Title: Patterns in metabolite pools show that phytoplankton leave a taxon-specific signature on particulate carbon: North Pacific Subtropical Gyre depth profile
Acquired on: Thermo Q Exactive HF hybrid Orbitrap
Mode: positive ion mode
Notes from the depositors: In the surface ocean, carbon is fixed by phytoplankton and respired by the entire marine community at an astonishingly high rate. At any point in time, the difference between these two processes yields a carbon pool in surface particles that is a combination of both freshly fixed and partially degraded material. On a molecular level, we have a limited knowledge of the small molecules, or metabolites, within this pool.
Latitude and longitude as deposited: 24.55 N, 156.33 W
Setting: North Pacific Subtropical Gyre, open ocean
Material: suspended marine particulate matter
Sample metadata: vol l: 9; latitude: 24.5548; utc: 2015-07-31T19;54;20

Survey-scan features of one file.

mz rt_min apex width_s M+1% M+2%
123.056 1.75 2.5e5 4 - -
134.064 1.75 8.8e4 7 - -
283.087 1.77 4.0e4 2 - -
127.050 1.77 1.6e5 2 - -
218.139 1.77 4.5e4 3 - -
215.126 1.78 2.6e5 6 - -
234.099 1.78 4.0e4 2 - -
116.053 1.79 4.3e4 4 - -
193.144 1.79 4.2e4 5 - -
151.098 1.79 4.0e4 5 - -
110.522 1.80 1.0e5 3 - -
123.056 1.82 2.6e5 7 - -
129.055 1.82 5.1e4 11 - -
137.065 1.82 4.9e4 3 - -
110.522 1.83 1.1e5 2 - -
153.066 1.83 3.9e4 22 - -
127.050 1.83 2.1e5 4 - -
120.981 1.83 1.0e5 2 - -
200.038 1.83 5.7e4 3 - -
130.159 1.83 5.4e4 3 - -
183.945 1.83 4.1e4 10 - -
246.170 1.84 4.6e5 3 13 -
157.086 1.84 6.3e4 2 - -
180.575 1.84 6.5e4 8 - -
171.101 1.86 4.3e4 1 - -
127.050 1.86 1.9e5 2 - -
259.100 1.86 1.0e5 4 - -
334.685 1.86 4.1e4 2 - -
271.057 1.87 4.9e4 6 - -
278.160 1.87 4.5e4 2 - -
147.540 1.88 5.2e4 6 - -
210.998 1.88 1.2e5 6 - -
385.111 1.88 9.0e4 3 - -
167.034 1.89 9.4e4 6 - -
407.093 1.89 5.6e4 3 - -
150.027 1.89 9.2e4 8 - -
120.981 1.90 1.1e5 2 - -
110.522 1.90 9.3e4 3 - -
157.086 1.90 6.8e4 4 - -
147.031 1.90 4.3e4 6 - -
183.102 1.91 6.7e4 14 - -
183.988 1.92 4.5e4 4 - -
208.116 1.92 5.6e5 3 9 -
275.147 1.92 6.8e4 3 - -
191.090 1.93 4.5e5 3 13 -
111.045 1.93 2.3e5 2 - -
141.047 1.93 2.1e5 2 - -
127.050 1.93 2.0e5 7 - -
259.116 1.93 1.6e5 3 - -
145.050 1.93 1.4e5 1 - -
109.029 1.93 1.2e5 3 - -
139.076 1.93 1.1e5 149 - -
129.055 1.93 1.0e5 1 - -
227.079 1.93 9.4e4 3 - -
137.065 1.93 6.0e4 6 - -
209.120 1.93 5.6e4 3 - -
171.102 1.93 5.4e4 5 - -
131.071 1.93 5.0e4 8 - -
97.029 1.93 4.2e4 11 - -
185.117 1.93 4.0e4 19 - -
146.060 1.93 1.8e5 4 - -
159.092 1.93 8.5e4 3 - -
144.081 1.93 8.1e4 3 - -
325.140 1.93 7.3e4 4 - -
237.087 1.93 4.9e4 2 - -
221.092 1.93 4.3e4 3 - -
94.546 1.94 2.2e5 8 - -
110.522 1.94 1.3e5 5 - -
130.065 1.94 8.2e4 3 - -
180.575 1.94 7.1e4 2 - -
132.081 1.94 5.7e4 3 - -
142.052 1.95 1.2e5 9 - -
227.176 1.95 7.0e4 4 - -
203.082 1.95 5.9e4 3 - -
249.061 1.95 5.1e4 3 - -
157.086 1.96 7.6e4 5 - -
159.113 1.96 6.3e4 126 - -
171.101 1.96 5.0e4 3 - -
180.575 1.96 7.7e4 2 - -
113.024 1.97 2.7e5 1 - -
115.076 1.97 9.2e4 59 - -
129.055 1.97 6.7e4 3 - -
141.055 1.97 4.4e4 4 - -
180.575 2.00 7.5e4 2 - -
173.081 2.00 6.3e4 11 - -
211.097 2.00 4.2e4 3 - -
171.088 2.01 3.9e4 4 - -
94.547 2.01 1.8e5 9 - -
343.714 2.02 5.6e4 3 - -
159.031 2.02 1.0e5 166 - -
216.095 2.03 1.6e5 18 - -
193.013 2.03 9.3e4 3 - -
283.263 2.03 5.3e4 157 - -
217.089 2.04 1.9e5 162 - -
110.522 2.04 1.2e5 2 - -
129.055 2.04 8.3e4 2 - -
176.103 2.04 5.9e4 116 - -
214.064 2.04 7.8e4 15 - -
214.117 2.05 4.4e4 4 - -
113.024 2.05 3.0e5 1 - -
183.989 2.05 4.6e4 10 - -
168.096 2.06 4.4e4 3 - -
157.086 2.06 5.5e4 2 - -
150.085 2.07 7.6e4 4 - -
110.522 2.07 1.2e5 3 - -
180.575 2.07 6.6e4 8 - -
347.132 2.07 4.4e4 3 - -
328.197 2.08 1.2e5 4 - -
303.142 2.08 8.2e4 3 - -
167.034 2.08 4.6e4 3 - -
131.118 2.08 4.3e4 117 - -
141.984 2.08 4.0e4 31 - -
333.152 2.09 6.2e5 4 15 -
349.184 2.09 4.7e5 3 13 -
344.228 2.09 3.2e5 4 14 -
356.228 2.09 1.3e5 4 - -
340.197 2.09 1.1e5 4 - -
312.166 2.09 6.3e4 3 - -
210.998 2.09 5.3e4 3 - -
317.121 2.09 3.3e5 4 14 -
327.202 2.09 2.4e5 3 18 -
372.260 2.09 1.7e5 3 - -
295.139 2.09 5.6e4 5 - -
311.170 2.11 1.1e5 3 - -
180.575 2.11 7.0e4 9 - -
228.105 2.11 5.0e4 144 - -
298.097 2.12 3.2e5 3 13 -
113.024 2.12 2.6e5 1 - -
120.981 2.12 1.2e5 2 - -
122.060 2.12 6.1e4 8 - -
314.092 2.13 1.7e5 3 - -
315.105 2.13 1.0e5 10 - -
149.092 2.13 9.3e4 102 - -
124.042 2.13 4.7e5 3 - -
275.113 2.13 1.9e5 10 - -
363.163 2.15 5.7e4 4 - -
204.088 2.15 8.6e4 3 - -
227.089 2.15 6.3e4 3 - -
358.208 2.15 3.9e4 3 - -
123.056 2.16 4.2e5 5 - -
231.116 2.16 2.6e5 1 - -
141.047 2.16 2.1e5 2 - -
216.096 2.16 1.5e5 17 - -
136.076 2.16 1.3e5 3 - -
145.050 2.16 1.2e5 1 - -
115.039 2.16 1.0e5 2 - -
157.086 2.16 8.2e4 5 - -
171.102 2.16 6.9e4 5 - -
131.071 2.16 5.2e4 2 - -
196.126 2.16 4.9e4 11 - -
137.065 2.16 4.8e4 5 - -
183.989 2.16 4.5e4 3 - -
141.055 2.16 4.4e4 7 - -
199.133 2.16 4.1e4 10 - -
132.102 2.16 4.0e4 21 - -
183.138 2.16 3.9e4 5 - -
97.029 2.16 3.9e4 18 - -
127.050 2.17 2.5e5 10 - -
124.041 2.18 4.5e5 11 - -
142.004 2.18 7.5e4 155 - -
393.174 2.18 7.0e4 9 - -
94.546 2.19 1.6e5 10 - -
110.522 2.19 1.2e5 4 - -
227.176 2.19 8.9e4 4 - -
347.132 2.19 4.6e4 5 - -
142.996 2.19 5.4e4 148 - -
123.056 2.21 2.5e5 11 - -
171.101 2.21 4.6e4 4 - -
127.050 2.22 2.0e5 6 - -
214.116 2.23 6.4e4 15 - -
183.989 2.23 4.2e4 5 - -
171.102 2.23 4.3e4 3 - -
338.181 2.24 6.1e4 4 - -
360.163 2.24 5.2e4 3 - -
294.191 2.24 8.5e4 3 - -
271.115 2.25 5.1e5 3 12 -
229.107 2.25 7.5e4 9 - -
214.064 2.25 6.3e4 4 - -
110.522 2.25 1.3e5 2 - -
249.133 2.25 1.1e5 4 - -
266.160 2.25 8.0e4 4 - -
269.100 2.26 4.4e4 9 - -
99.014 2.26 4.0e4 32 - -
245.186 2.30 1.4e5 6 - -
197.104 2.31 2.1e5 163 - -
127.050 2.31 1.9e5 4 - -
110.522 2.32 1.2e5 4 - -
183.989 2.33 4.9e4 5 - -
147.100 2.34 3.1e5 1 - -
129.055 2.34 4.2e4 7 - -
174.070 2.35 6.4e4 3 - -
180.575 2.36 5.8e4 10 - -
171.102 2.36 4.7e4 5 - -
166.136 2.36 3.6e5 3 - -
181.128 2.36 3.1e5 3 - -
216.096 2.36 1.4e5 9 - -
164.101 2.36 1.3e5 3 - -
110.522 2.36 1.1e5 2 - -
133.086 2.36 6.4e4 4 - -
163.117 2.36 6.2e4 4 - -
